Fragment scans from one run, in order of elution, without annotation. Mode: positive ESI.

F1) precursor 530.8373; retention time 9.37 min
m/z: 81.029 | rel_int: 8 / m/z: 90.977 | rel_int: 40 / m/z: 158.963 | rel_int: 44 / m/z: 190.897 | rel_int: 9 / m/z: 192.898 | rel_int: 11 /
m/z: 226.905 | rel_int: 10 / m/z: 226.951 | rel_int: 100 / m/z: 228.959 | rel_int: 15 / m/z: 362.931 | rel_int: 10 / m/z: 486.996 | rel_int: 8

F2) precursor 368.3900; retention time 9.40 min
m/z: 107.966 | rel_int: 8 / m/z: 135.003 | rel_int: 4 / m/z: 194.978 | rel_int: 4 / m/z: 198.953 | rel_int: 4 / m/z: 202.938 | rel_int: 6 /
m/z: 252.873 | rel_int: 5 / m/z: 283.272 | rel_int: 5 / m/z: 301.024 | rel_int: 5 / m/z: 366.142 | rel_int: 14 / m/z: 368.393 | rel_int: 100

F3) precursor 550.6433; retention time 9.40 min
m/z: 90.976 | rel_int: 22 / m/z: 117.090 | rel_int: 22 / m/z: 216.927 | rel_int: 28 / m/z: 243.939 | rel_int: 30 / m/z: 248.930 | rel_int: 21 /
m/z: 296.339 | rel_int: 30 / m/z: 298.349 | rel_int: 100 / m/z: 548.376 | rel_int: 22 / m/z: 548.460 | rel_int: 30 / m/z: 548.606 | rel_int: 20

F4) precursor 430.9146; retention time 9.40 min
m/z: 90.977 | rel_int: 54 / m/z: 151.002 | rel_int: 7 / m/z: 158.962 | rel_int: 26 / m/z: 191.080 | rel_int: 7 / m/z: 226.909 | rel_int: 16 /
m/z: 226.953 | rel_int: 100 / m/z: 263.109 | rel_int: 6 / m/z: 275.965 | rel_int: 6 / m/z: 369.980 | rel_int: 8 / m/z: 429.318 | rel_int: 10

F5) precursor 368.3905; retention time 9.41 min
m/z: 90.974 | rel_int: 2 / m/z: 93.067 | rel_int: 1 / m/z: 142.123 | rel_int: 2 / m/z: 202.033 | rel_int: 2 / m/z: 245.063 | rel_int: 1 /
m/z: 252.877 | rel_int: 3 / m/z: 273.265 | rel_int: 2 / m/z: 293.172 | rel_int: 2 / m/z: 366.139 | rel_int: 2 / m/z: 368.388 | rel_int: 100

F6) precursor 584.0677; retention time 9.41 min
m/z: 90.977 | rel_int: 22 / m/z: 148.952 | rel_int: 19 / m/z: 226.952 | rel_int: 38 / m/z: 280.264 | rel_int: 19 / m/z: 281.297 | rel_int: 21 /
m/z: 284.818 | rel_int: 19 / m/z: 341.204 | rel_int: 18 / m/z: 581.570 | rel_int: 21 / m/z: 582.370 | rel_int: 67 / m/z: 584.061 | rel_int: 100

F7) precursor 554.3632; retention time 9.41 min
m/z: 90.974 | rel_int: 11 / m/z: 216.924 | rel_int: 9 / m/z: 218.917 | rel_int: 7 / m/z: 282.275 | rel_int: 10 / m/z: 296.330 | rel_int: 8 /
m/z: 298.349 | rel_int: 10 / m/z: 550.627 | rel_int: 13 / m/z: 551.631 | rel_int: 100 / m/z: 552.641 | rel_int: 22 / m/z: 554.370 | rel_int: 70

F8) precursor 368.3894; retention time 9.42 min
m/z: 81.072 | rel_int: 2 / m/z: 123.121 | rel_int: 2 / m/z: 132.989 | rel_int: 2 / m/z: 133.982 | rel_int: 2 / m/z: 144.136 | rel_int: 2 /
m/z: 180.986 | rel_int: 2 / m/z: 184.174 | rel_int: 2 / m/z: 184.889 | rel_int: 4 / m/z: 366.147 | rel_int: 2 / m/z: 368.390 | rel_int: 100

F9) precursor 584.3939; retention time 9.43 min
m/z: 80.947 | rel_int: 12 / m/z: 266.835 | rel_int: 7 / m/z: 288.923 | rel_int: 7 / m/z: 348.947 | rel_int: 9 / m/z: 378.350 | rel_int: 7 /
m/z: 378.831 | rel_int: 7 / m/z: 579.515 | rel_int: 7 / m/z: 582.355 | rel_int: 12 / m/z: 582.387 | rel_int: 13 / m/z: 584.397 | rel_int: 100

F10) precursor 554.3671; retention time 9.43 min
m/z: 90.976 | rel_int: 12 / m/z: 216.927 | rel_int: 11 / m/z: 282.277 | rel_int: 9 / m/z: 284.290 | rel_int: 11 / m/z: 420.885 | rel_int: 9 /
m/z: 551.368 | rel_int: 17 / m/z: 551.550 | rel_int: 18 / m/z: 551.633 | rel_int: 100 / m/z: 552.428 | rel_int: 13 / m/z: 552.638 | rel_int: 39

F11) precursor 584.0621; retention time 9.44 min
m/z: 80.947 | rel_int: 9 / m/z: 81.030 | rel_int: 8 / m/z: 157.125 | rel_int: 5 / m/z: 158.964 | rel_int: 5 / m/z: 242.845 | rel_int: 4 /
m/z: 379.237 | rel_int: 4 / m/z: 554.376 | rel_int: 5 / m/z: 582.364 | rel_int: 19 / m/z: 582.518 | rel_int: 5 / m/z: 584.064 | rel_int: 100

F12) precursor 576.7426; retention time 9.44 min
m/z: 90.977 | rel_int: 34 / m/z: 226.959 | rel_int: 32 / m/z: 241.833 | rel_int: 30 / m/z: 263.250 | rel_int: 33 / m/z: 282.275 | rel_int: 34 /
m/z: 310.311 | rel_int: 36 / m/z: 573.497 | rel_int: 100 / m/z: 574.392 | rel_int: 27 / m/z: 574.440 | rel_int: 24 / m/z: 574.499 | rel_int: 33

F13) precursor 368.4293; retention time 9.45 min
m/z: 90.976 | rel_int: 5 / m/z: 116.105 | rel_int: 3 / m/z: 153.129 | rel_int: 3 / m/z: 184.885 | rel_int: 8 / m/z: 190.788 | rel_int: 3 /
m/z: 224.028 | rel_int: 3 / m/z: 260.718 | rel_int: 3 / m/z: 324.369 | rel_int: 3 / m/z: 366.154 | rel_int: 3 / m/z: 368.425 | rel_int: 100

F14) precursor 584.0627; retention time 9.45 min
m/z: 80.945 | rel_int: 5 / m/z: 184.887 | rel_int: 5 / m/z: 308.296 | rel_int: 5 / m/z: 379.917 | rel_int: 4 / m/z: 481.822 | rel_int: 4 /
m/z: 563.551 | rel_int: 5 / m/z: 582.056 | rel_int: 4 / m/z: 582.371 | rel_int: 14 / m/z: 582.549 | rel_int: 5 / m/z: 584.061 | rel_int: 100

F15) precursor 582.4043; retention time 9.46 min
m/z: 157.123 | rel_int: 42 / m/z: 206.146 | rel_int: 40 / m/z: 226.959 | rel_int: 54 / m/z: 243.936 | rel_int: 100 / m/z: 282.275 | rel_int: 42 /
m/z: 293.212 | rel_int: 40 / m/z: 300.305 | rel_int: 46 / m/z: 561.538 | rel_int: 39 / m/z: 579.553 | rel_int: 77 / m/z: 580.530 | rel_int: 48

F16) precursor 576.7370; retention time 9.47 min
m/z: 90.977 | rel_int: 50 / m/z: 157.122 | rel_int: 48 / m/z: 226.953 | rel_int: 35 / m/z: 429.280 | rel_int: 72 / m/z: 493.009 | rel_int: 36 /
m/z: 496.317 | rel_int: 48 / m/z: 573.500 | rel_int: 100 / m/z: 574.381 | rel_int: 97 / m/z: 574.490 | rel_int: 62 / m/z: 574.887 | rel_int: 91

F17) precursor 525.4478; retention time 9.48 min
m/z: 90.977 | rel_int: 6 / m/z: 184.898 | rel_int: 5 / m/z: 188.906 | rel_int: 3 / m/z: 190.902 | rel_int: 28 / m/z: 226.953 | rel_int: 4 /
m/z: 288.916 | rel_int: 6 / m/z: 522.594 | rel_int: 20 / m/z: 523.440 | rel_int: 4 / m/z: 523.597 | rel_int: 12 / m/z: 525.448 | rel_int: 100

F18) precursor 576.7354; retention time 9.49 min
m/z: 90.975 | rel_int: 46 / m/z: 207.140 | rel_int: 39 / m/z: 226.952 | rel_int: 45 / m/z: 255.169 | rel_int: 27 / m/z: 261.180 | rel_int: 46 /
m/z: 293.206 | rel_int: 25 / m/z: 310.322 | rel_int: 30 / m/z: 510.973 | rel_int: 25 / m/z: 573.494 | rel_int: 100 / m/z: 574.505 | rel_int: 89

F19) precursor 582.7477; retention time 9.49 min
m/z: 99.078 | rel_int: 30 / m/z: 205.015 | rel_int: 31 / m/z: 282.282 | rel_int: 51 / m/z: 299.311 | rel_int: 37 / m/z: 310.313 | rel_int: 100 /
m/z: 445.146 | rel_int: 30 / m/z: 540.707 | rel_int: 34 / m/z: 560.216 | rel_int: 30 / m/z: 563.412 | rel_int: 33 / m/z: 579.671 | rel_int: 44

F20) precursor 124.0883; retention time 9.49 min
m/z: 83.060 | rel_int: 1 / m/z: 91.881 | rel_int: 1 / m/z: 124.086 | rel_int: 100

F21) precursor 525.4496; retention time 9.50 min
m/z: 141.080 | rel_int: 4 / m/z: 190.902 | rel_int: 15 / m/z: 218.920 | rel_int: 9 / m/z: 222.977 | rel_int: 5 / m/z: 226.950 | rel_int: 9 /
m/z: 252.879 | rel_int: 6 / m/z: 510.604 | rel_int: 4 / m/z: 522.596 | rel_int: 16 / m/z: 523.604 | rel_int: 14 / m/z: 525.451 | rel_int: 100

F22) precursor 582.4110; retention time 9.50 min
m/z: 81.029 | rel_int: 100 / m/z: 157.124 | rel_int: 35 / m/z: 177.111 | rel_int: 48 / m/z: 184.889 | rel_int: 48 / m/z: 206.140 | rel_int: 43 /
m/z: 282.277 | rel_int: 56 / m/z: 283.286 | rel_int: 41 / m/z: 535.681 | rel_int: 38 / m/z: 570.726 | rel_int: 43 / m/z: 579.655 | rel_int: 38

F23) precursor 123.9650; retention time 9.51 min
m/z: 83.061 | rel_int: 37 / m/z: 92.949 | rel_int: 10 / m/z: 107.062 | rel_int: 55 / m/z: 123.964 | rel_int: 100

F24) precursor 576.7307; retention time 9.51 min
m/z: 157.121 | rel_int: 28 / m/z: 177.125 | rel_int: 19 / m/z: 286.244 | rel_int: 25 / m/z: 324.286 | rel_int: 21 / m/z: 362.922 | rel_int: 21 /
m/z: 429.274 | rel_int: 23 / m/z: 527.414 | rel_int: 18 / m/z: 573.490 | rel_int: 100 / m/z: 574.052 | rel_int: 25 / m/z: 574.376 | rel_int: 22

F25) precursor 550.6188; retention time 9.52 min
m/z: 80.949 | rel_int: 27 / m/z: 216.922 | rel_int: 17 / m/z: 225.090 | rel_int: 22 / m/z: 226.953 | rel_int: 50 / m/z: 281.251 | rel_int: 16 /
m/z: 298.348 | rel_int: 100 / m/z: 341.184 | rel_int: 15 / m/z: 385.082 | rel_int: 18 / m/z: 483.002 | rel_int: 20 / m/z: 484.996 | rel_int: 16

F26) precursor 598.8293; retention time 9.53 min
m/z: 90.976 | rel_int: 57 / m/z: 158.964 | rel_int: 66 / m/z: 192.065 | rel_int: 20 / m/z: 226.950 | rel_int: 100 / m/z: 294.938 | rel_int: 36 /
m/z: 362.930 | rel_int: 65 / m/z: 406.921 | rel_int: 21 / m/z: 460.928 | rel_int: 23 / m/z: 486.961 | rel_int: 21 / m/z: 528.371 | rel_int: 20

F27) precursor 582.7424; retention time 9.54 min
m/z: 80.946 | rel_int: 100 / m/z: 90.977 | rel_int: 76 / m/z: 175.135 | rel_int: 80 / m/z: 233.187 | rel_int: 82 / m/z: 241.827 | rel_int: 88 /
m/z: 247.824 | rel_int: 82 / m/z: 282.276 | rel_int: 76 / m/z: 577.406 | rel_int: 84 / m/z: 579.524 | rel_int: 76 / m/z: 580.542 | rel_int: 84

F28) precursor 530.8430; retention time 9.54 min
m/z: 90.977 | rel_int: 16 / m/z: 151.110 | rel_int: 7 / m/z: 158.966 | rel_int: 18 / m/z: 190.899 | rel_int: 7 / m/z: 200.963 | rel_int: 5 /
m/z: 226.951 | rel_int: 100 / m/z: 258.907 | rel_int: 6 / m/z: 283.266 | rel_int: 13 / m/z: 294.936 | rel_int: 8 / m/z: 346.962 | rel_int: 5

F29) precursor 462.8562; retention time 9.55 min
m/z: 90.977 | rel_int: 34 / m/z: 120.989 | rel_int: 8 / m/z: 158.943 | rel_int: 7 / m/z: 158.963 | rel_int: 43 / m/z: 226.951 | rel_int: 100 /
m/z: 258.966 | rel_int: 6 / m/z: 271.046 | rel_int: 6 / m/z: 284.241 | rel_int: 9 / m/z: 303.303 | rel_int: 6 / m/z: 401.319 | rel_int: 8

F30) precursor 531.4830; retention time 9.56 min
m/z: 90.975 | rel_int: 16 / m/z: 158.962 | rel_int: 19 / m/z: 226.953 | rel_int: 100 / m/z: 294.935 | rel_int: 5 / m/z: 326.880 | rel_int: 9 /
m/z: 404.913 | rel_int: 4 / m/z: 496.330 | rel_int: 4 / m/z: 529.402 | rel_int: 6 / m/z: 529.482 | rel_int: 7 / m/z: 531.487 | rel_int: 84

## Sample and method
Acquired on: impact
Method: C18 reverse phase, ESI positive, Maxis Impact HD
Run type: blank
Study: Malawi Legume Study
MassIVE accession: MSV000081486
